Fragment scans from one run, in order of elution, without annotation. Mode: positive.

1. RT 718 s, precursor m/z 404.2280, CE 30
abundant (above 50% of base peak)	88.1122, 178.1462, 255.9889, 388.9481

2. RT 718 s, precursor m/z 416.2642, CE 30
abundant (above 50% of base peak)	88.1119, 150.8514, 194.8868, 227.0891

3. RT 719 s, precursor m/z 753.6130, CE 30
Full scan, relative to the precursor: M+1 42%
abundant (above 50% of base peak)	184.0733
low abundance (below 15%)	86.0962, 124.9997, 185.0765, 613.5186, 753.6119

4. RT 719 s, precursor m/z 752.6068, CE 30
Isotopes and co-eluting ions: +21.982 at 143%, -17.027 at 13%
abundant (above 50% of base peak)	184.0731
low abundance (below 15%)	86.0963, 124.9995

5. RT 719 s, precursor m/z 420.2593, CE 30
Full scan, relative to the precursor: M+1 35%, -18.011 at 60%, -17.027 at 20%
abundant (above 50% of base peak)	54.6091, 63.3487, 71.1682, 79.7928, 128.4108, 291.3123

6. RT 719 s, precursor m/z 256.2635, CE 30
abundant (above 50% of base peak)	256.2630
less abundant (15-50%)	57.0813, 84.0055, 201.8046

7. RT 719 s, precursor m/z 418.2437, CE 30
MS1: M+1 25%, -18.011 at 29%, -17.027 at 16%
abundant (above 50% of base peak)	52.3469, 55.5374, 66.7861, 78.2215, 84.4350, 145.5757, 183.2807, 234.0698

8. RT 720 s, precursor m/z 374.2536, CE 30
abundant (above 50% of base peak)	105.3810, 126.3325, 140.1333

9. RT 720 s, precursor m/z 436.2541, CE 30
abundant (above 50% of base peak)	72.0833, 132.0147, 141.1485, 149.0237, 287.3403, 359.2366, 396.8268

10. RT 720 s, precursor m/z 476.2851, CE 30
abundant (above 50% of base peak)	141.6968, 328.4324

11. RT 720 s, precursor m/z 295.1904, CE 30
abundant (above 50% of base peak)	85.9260, 99.3964, 99.5203, 101.5087, 107.7303, 272.3568

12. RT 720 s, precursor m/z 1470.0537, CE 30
abundant (above 50% of base peak)	184.0731
less abundant (15-50%)	575.5073, 587.5043, 601.5237, 613.5186
low abundance (below 15%)	157.0597, 177.2139, 214.1249, 464.3211, 753.6106, 754.6115

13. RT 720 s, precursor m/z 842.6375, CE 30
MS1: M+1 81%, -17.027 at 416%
abundant (above 50% of base peak)	184.0731
low abundance (below 15%)	102.0298, 252.7954, 326.0390, 409.8082, 784.5945

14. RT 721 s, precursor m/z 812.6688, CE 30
abundant (above 50% of base peak)	184.0733
less abundant (15-50%)	185.0765
low abundance (below 15%)	86.0962, 124.9996, 186.0776

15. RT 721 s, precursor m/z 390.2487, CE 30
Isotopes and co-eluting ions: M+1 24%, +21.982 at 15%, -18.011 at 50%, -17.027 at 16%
abundant (above 50% of base peak)	149.0234
low abundance (below 15%)	147.7009, 300.0317

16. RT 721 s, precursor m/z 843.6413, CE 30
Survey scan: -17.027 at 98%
abundant (above 50% of base peak)	146.9815, 184.0731, 661.5152
less abundant (15-50%)	639.5391, 785.5110
low abundance (below 15%)	103.1387, 314.7640, 435.1547, 696.4190

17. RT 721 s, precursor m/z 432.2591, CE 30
abundant (above 50% of base peak)	74.0693, 162.8740, 268.9617, 355.2852, 388.6966

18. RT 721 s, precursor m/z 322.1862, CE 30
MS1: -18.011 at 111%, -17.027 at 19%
abundant (above 50% of base peak)	55.2838, 71.3729, 96.4060, 107.4471, 153.5944, 170.6522, 261.7405

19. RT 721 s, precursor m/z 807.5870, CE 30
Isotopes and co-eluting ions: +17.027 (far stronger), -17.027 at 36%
abundant (above 50% of base peak)	184.0731
low abundance (below 15%)	86.0964, 94.9088, 105.1426, 124.9999, 146.9818, 184.0424, 185.0770, 387.8623, 420.6730, 477.9033, 591.5368, 624.5099, 639.5399

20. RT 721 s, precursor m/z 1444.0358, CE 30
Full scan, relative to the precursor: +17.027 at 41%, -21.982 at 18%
abundant (above 50% of base peak)	575.5010, 587.5042
low abundance (below 15%)	403.0195, 471.3266, 512.2846, 565.4525

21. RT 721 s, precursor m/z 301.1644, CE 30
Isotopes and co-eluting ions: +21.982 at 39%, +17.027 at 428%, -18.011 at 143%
abundant (above 50% of base peak)	140.4818

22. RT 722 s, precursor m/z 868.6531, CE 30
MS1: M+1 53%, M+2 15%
abundant (above 50% of base peak)	184.0731
low abundance (below 15%)	723.2118, 810.6022

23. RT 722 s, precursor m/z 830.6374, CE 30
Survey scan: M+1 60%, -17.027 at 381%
abundant (above 50% of base peak)	184.0731
low abundance (below 15%)	94.9356, 105.9773, 146.9823, 176.9140, 353.9438, 579.1625, 647.5007, 772.5812

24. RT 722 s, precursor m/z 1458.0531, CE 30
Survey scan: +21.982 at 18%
abundant (above 50% of base peak)	575.5034, 601.5188
low abundance (below 15%)	184.0731, 263.2357, 306.2794, 311.9166, 576.5081, 602.5237

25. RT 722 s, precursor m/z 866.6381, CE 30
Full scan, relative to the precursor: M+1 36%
abundant (above 50% of base peak)	100.8954, 184.0741, 431.4931, 460.9475
less abundant (15-50%)	426.4351

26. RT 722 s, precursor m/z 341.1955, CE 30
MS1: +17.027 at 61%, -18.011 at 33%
abundant (above 50% of base peak)	78.0340, 78.4878, 97.7279, 109.4263, 135.4699

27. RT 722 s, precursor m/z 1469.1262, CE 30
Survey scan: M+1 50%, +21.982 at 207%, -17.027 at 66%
abundant (above 50% of base peak)	184.0722
less abundant (15-50%)	252.2456, 587.4996, 601.5189, 627.4808, 1290.4766

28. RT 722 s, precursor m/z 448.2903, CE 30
abundant (above 50% of base peak)	58.9823, 137.1245, 137.9189, 161.1054

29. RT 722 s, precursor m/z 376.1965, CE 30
abundant (above 50% of base peak)	72.0547, 76.0488, 99.0435, 265.1471

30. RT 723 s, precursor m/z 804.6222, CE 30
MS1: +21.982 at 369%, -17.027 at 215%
abundant (above 50% of base peak)	184.0730
less abundant (15-50%)	576.5022, 707.1072
low abundance (below 15%)	136.9829, 229.0734, 289.8062

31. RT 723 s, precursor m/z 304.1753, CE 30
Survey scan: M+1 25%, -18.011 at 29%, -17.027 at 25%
abundant (above 50% of base peak)	57.0566, 65.1687, 96.1099

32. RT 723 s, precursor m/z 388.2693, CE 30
abundant (above 50% of base peak)	88.1118
less abundant (15-50%)	70.0511, 350.9659, 367.3671

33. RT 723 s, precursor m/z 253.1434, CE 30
abundant (above 50% of base peak)	63.3860, 83.2837, 102.9956, 210.1356

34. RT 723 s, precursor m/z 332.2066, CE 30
abundant (above 50% of base peak)	56.5129, 73.8606, 103.2064

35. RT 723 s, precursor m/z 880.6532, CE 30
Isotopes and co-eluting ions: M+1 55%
abundant (above 50% of base peak)	184.0730
less abundant (15-50%)	185.0757
low abundance (below 15%)	128.9640, 169.2215, 271.0494, 572.1276, 758.6160

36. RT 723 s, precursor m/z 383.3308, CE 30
abundant (above 50% of base peak)	383.3318
less abundant (15-50%)	53.5782, 66.9922, 78.5221, 86.7346, 94.7505, 98.2607, 121.4891, 208.8334

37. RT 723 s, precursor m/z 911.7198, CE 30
abundant (above 50% of base peak)	137.0945, 159.9597, 462.3329, 735.6965

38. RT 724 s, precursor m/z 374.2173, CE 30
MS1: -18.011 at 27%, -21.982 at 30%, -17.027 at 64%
abundant (above 50% of base peak)	98.6328, 101.7387

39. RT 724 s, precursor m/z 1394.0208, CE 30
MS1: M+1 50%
abundant (above 50% of base peak)	537.4896, 575.5073, 576.5077
less abundant (15-50%)	245.7935, 538.4893, 843.6169

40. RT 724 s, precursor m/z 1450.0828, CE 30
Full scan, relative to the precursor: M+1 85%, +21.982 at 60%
abundant (above 50% of base peak)	184.0732
low abundance (below 15%)	280.2313, 511.5918, 600.0374, 772.5934

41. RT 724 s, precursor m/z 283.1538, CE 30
abundant (above 50% of base peak)	51.5555, 59.2018, 72.0897, 82.5966, 89.0590, 109.1313, 117.7278, 185.4101

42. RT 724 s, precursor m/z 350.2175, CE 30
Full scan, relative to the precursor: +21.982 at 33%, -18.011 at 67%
abundant (above 50% of base peak)	65.3644, 72.1594, 74.8485, 213.6993, 227.2293, 298.1207, 336.1623

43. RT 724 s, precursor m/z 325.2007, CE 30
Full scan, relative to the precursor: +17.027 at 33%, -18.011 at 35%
abundant (above 50% of base peak)	70.2457, 74.2419, 98.3247, 228.3051, 233.9069

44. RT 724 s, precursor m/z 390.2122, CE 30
abundant (above 50% of base peak)	149.0238
less abundant (15-50%)	56.0678, 71.0851, 376.7020

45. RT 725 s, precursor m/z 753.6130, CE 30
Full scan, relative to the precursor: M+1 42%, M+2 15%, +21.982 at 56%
abundant (above 50% of base peak)	184.0731
low abundance (below 15%)	86.0963, 124.9997, 185.0767, 613.5173, 753.6122

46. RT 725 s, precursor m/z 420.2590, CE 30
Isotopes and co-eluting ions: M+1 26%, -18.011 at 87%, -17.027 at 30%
abundant (above 50% of base peak)	88.7262, 101.5306, 200.4416

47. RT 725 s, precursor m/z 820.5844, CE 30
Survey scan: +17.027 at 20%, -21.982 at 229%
abundant (above 50% of base peak)	184.0731
low abundance (below 15%)	86.0965, 90.2194, 123.5279, 350.9328, 464.5974

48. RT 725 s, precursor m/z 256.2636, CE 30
abundant (above 50% of base peak)	256.2637
less abundant (15-50%)	111.0441, 134.1438, 198.2188

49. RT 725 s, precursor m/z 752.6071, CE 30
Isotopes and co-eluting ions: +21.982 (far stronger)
abundant (above 50% of base peak)	184.0730
low abundance (below 15%)	86.0962, 131.8788, 186.2252, 226.0205, 636.1672, 662.1946

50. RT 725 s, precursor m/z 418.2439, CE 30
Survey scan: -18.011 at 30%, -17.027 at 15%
abundant (above 50% of base peak)	50.3437, 59.7591, 65.6469, 84.2814, 87.1836, 98.9572, 101.1228, 291.5560

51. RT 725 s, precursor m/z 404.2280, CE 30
abundant (above 50% of base peak)	56.9704, 57.9493, 78.7508, 83.1498, 123.5881, 244.6219

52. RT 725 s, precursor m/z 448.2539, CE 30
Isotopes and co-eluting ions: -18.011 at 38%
abundant (above 50% of base peak)	50.7344, 55.5782, 68.5512, 88.1122, 88.8009, 167.5853, 321.9235, 327.4070

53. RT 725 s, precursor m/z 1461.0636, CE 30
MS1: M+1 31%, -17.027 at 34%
abundant (above 50% of base peak)	576.5055, 577.5121, 601.5162, 602.5256, 603.5253
less abundant (15-50%)	184.0734, 832.9961

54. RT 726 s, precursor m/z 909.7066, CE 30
abundant (above 50% of base peak)	182.2364, 184.0733, 248.2309, 506.5359

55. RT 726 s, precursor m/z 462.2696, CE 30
abundant (above 50% of base peak)	55.9826, 175.8924, 192.9525, 217.0694, 338.8275, 354.7108

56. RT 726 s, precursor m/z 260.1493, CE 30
abundant (above 50% of base peak)	77.2627, 77.6348, 132.4235

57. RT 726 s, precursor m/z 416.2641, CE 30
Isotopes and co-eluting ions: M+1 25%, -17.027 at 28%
abundant (above 50% of base peak)	51.1611, 54.2299, 83.3601, 89.6127, 126.8151, 150.9040, 153.2250, 247.8836, 380.6948

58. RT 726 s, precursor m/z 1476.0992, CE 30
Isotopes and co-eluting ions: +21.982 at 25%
abundant (above 50% of base peak)	184.0732
low abundance (below 15%)	495.0175, 734.5685, 772.5864, 835.1093

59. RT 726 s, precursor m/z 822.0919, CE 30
abundant (above 50% of base peak)	184.0733
low abundance (below 15%)	86.0962, 124.9995

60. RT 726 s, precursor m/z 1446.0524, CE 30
abundant (above 50% of base peak)	563.5028, 564.5070, 601.5185, 602.5227
low abundance (below 15%)	264.2368, 265.2525, 349.8244, 602.6368, 922.8995

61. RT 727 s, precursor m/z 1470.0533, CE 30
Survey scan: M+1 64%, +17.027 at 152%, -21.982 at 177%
abundant (above 50% of base peak)	184.0729
less abundant (15-50%)	601.5192
low abundance (below 15%)	199.9998, 256.0347, 391.4297, 562.8964, 587.5070, 825.0865, 1165.8735

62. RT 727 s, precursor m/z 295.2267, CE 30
abundant (above 50% of base peak)	62.2022, 76.3828, 90.8492, 95.0858, 104.2386, 165.5164, 264.3143

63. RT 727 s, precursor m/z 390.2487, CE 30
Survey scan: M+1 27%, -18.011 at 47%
abundant (above 50% of base peak)	149.0231
low abundance (below 15%)	53.0055, 230.9037, 290.2084

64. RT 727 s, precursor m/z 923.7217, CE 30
abundant (above 50% of base peak)	184.0736, 212.5466

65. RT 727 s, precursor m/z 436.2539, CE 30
abundant (above 50% of base peak)	149.0230, 217.8678
less abundant (15-50%)	156.0296, 229.1109, 287.2087

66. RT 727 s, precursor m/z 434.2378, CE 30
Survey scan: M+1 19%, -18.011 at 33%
abundant (above 50% of base peak)	56.2262, 67.3696, 79.8465

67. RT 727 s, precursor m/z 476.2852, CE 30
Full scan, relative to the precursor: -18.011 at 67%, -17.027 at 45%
abundant (above 50% of base peak)	98.9337, 137.9623, 152.9746, 323.2314, 461.6852

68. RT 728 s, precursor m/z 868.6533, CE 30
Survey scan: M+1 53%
abundant (above 50% of base peak)	184.0731
low abundance (below 15%)	93.3595, 190.7490, 569.0257, 810.6013

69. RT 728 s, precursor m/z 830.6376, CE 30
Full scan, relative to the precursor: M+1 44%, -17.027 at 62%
abundant (above 50% of base peak)	184.0730
low abundance (below 15%)	190.1373, 462.8430, 515.3617, 602.5183, 644.0045, 647.5051, 772.5825, 773.5894

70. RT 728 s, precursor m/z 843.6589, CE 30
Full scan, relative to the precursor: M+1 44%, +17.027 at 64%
abundant (above 50% of base peak)	146.9814, 661.5175
less abundant (15-50%)	102.1275, 184.0738, 601.5267, 639.5318, 785.5131
low abundance (below 15%)	417.9954

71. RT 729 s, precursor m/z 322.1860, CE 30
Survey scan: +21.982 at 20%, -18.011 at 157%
abundant (above 50% of base peak)	65.7300, 89.0071, 96.1201, 98.4055, 244.3263, 252.9772

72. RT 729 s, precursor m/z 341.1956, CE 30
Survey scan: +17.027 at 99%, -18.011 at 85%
abundant (above 50% of base peak)	64.9566, 78.9938, 83.1359, 109.1019, 130.6236, 139.2825

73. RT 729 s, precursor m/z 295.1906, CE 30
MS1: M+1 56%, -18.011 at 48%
abundant (above 50% of base peak)	51.5023, 54.6400, 114.2081, 129.8951, 164.5797

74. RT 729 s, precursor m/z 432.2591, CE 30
abundant (above 50% of base peak)	54.7435, 57.8329, 61.6012, 68.2112, 71.6350, 88.1120, 99.7431, 104.6501, 263.6614

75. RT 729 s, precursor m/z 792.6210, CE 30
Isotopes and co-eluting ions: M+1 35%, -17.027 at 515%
abundant (above 50% of base peak)	184.0730
low abundance (below 15%)	651.5391

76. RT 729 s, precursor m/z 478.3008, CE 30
abundant (above 50% of base peak)	88.1120
less abundant (15-50%)	71.5017, 231.0641, 404.0120

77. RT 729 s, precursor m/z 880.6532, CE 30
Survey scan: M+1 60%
abundant (above 50% of base peak)	184.0730
low abundance (below 15%)	103.1251, 289.8321, 458.5175, 672.3806, 822.5988

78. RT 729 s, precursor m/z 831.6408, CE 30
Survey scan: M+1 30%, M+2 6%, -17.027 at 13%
abundant (above 50% of base peak)	184.0731
less abundant (15-50%)	146.9817, 649.5148
low abundance (below 15%)	102.1313, 165.9565, 185.0765, 446.0908, 532.7294, 627.5411, 773.5825, 793.7686

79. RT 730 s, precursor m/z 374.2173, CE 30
abundant (above 50% of base peak)	65.9950, 88.1123, 146.8675, 215.8661, 367.3855

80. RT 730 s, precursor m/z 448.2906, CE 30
abundant (above 50% of base peak)	88.1124, 99.0438
less abundant (15-50%)	72.0301, 144.9916, 188.0697, 222.0195

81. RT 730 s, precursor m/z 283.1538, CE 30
abundant (above 50% of base peak)	63.2634, 123.0798, 137.7796, 221.1997, 268.6551

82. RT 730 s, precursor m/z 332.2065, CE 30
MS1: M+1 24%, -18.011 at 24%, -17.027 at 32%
abundant (above 50% of base peak)	58.0575, 62.6797, 101.4156, 103.0605, 114.3269, 319.7873

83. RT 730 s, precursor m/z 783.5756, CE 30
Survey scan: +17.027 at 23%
abundant (above 50% of base peak)	184.0730
low abundance (below 15%)	86.0963, 95.0857, 170.0583, 185.0760, 353.3066, 613.5187, 614.5225

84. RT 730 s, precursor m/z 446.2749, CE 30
abundant (above 50% of base peak)	88.1121, 152.2404, 156.5857, 247.6562, 333.5215

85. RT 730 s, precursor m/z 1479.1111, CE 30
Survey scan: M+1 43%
abundant (above 50% of base peak)	184.0734
low abundance (below 15%)	185.0764, 350.1926, 653.6904, 1313.0670

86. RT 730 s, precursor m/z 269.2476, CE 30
abundant (above 50% of base peak)	50.9368, 135.1148, 165.0901, 212.2603

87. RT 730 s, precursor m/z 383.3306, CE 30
abundant (above 50% of base peak)	383.3320
less abundant (15-50%)	61.2828, 88.1116, 93.1672, 152.4162, 247.7855

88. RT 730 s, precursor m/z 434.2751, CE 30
abundant (above 50% of base peak)	53.2422, 56.4102, 72.0139, 75.8477, 77.1333, 102.7374, 238.2505

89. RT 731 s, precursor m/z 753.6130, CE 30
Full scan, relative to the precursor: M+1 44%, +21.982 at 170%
abundant (above 50% of base peak)	184.0730
low abundance (below 15%)	86.0963, 185.0772, 570.5264, 613.5179, 753.6085

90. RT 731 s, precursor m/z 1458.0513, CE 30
abundant (above 50% of base peak)	575.5056, 601.5181
less abundant (15-50%)	184.0738, 284.8557, 575.3859, 828.0844, 1122.7020

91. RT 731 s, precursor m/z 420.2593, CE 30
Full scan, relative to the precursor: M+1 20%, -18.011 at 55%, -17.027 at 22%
abundant (above 50% of base peak)	56.7902, 60.1868, 168.3038, 231.5280, 256.7784, 295.3882

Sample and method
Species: Caenorhabditis elegans
Acquired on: Thermo Orbitrap ID-X Tribrid
Time: day 1 adult
Genotype: wild type
Material: whole worms (day 1 adults)
Method: positive mode lipidomics, C18
Medium: NGM plates with OP50, 51 mM NaCl
Run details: sample source: C.Elegans tissue
Data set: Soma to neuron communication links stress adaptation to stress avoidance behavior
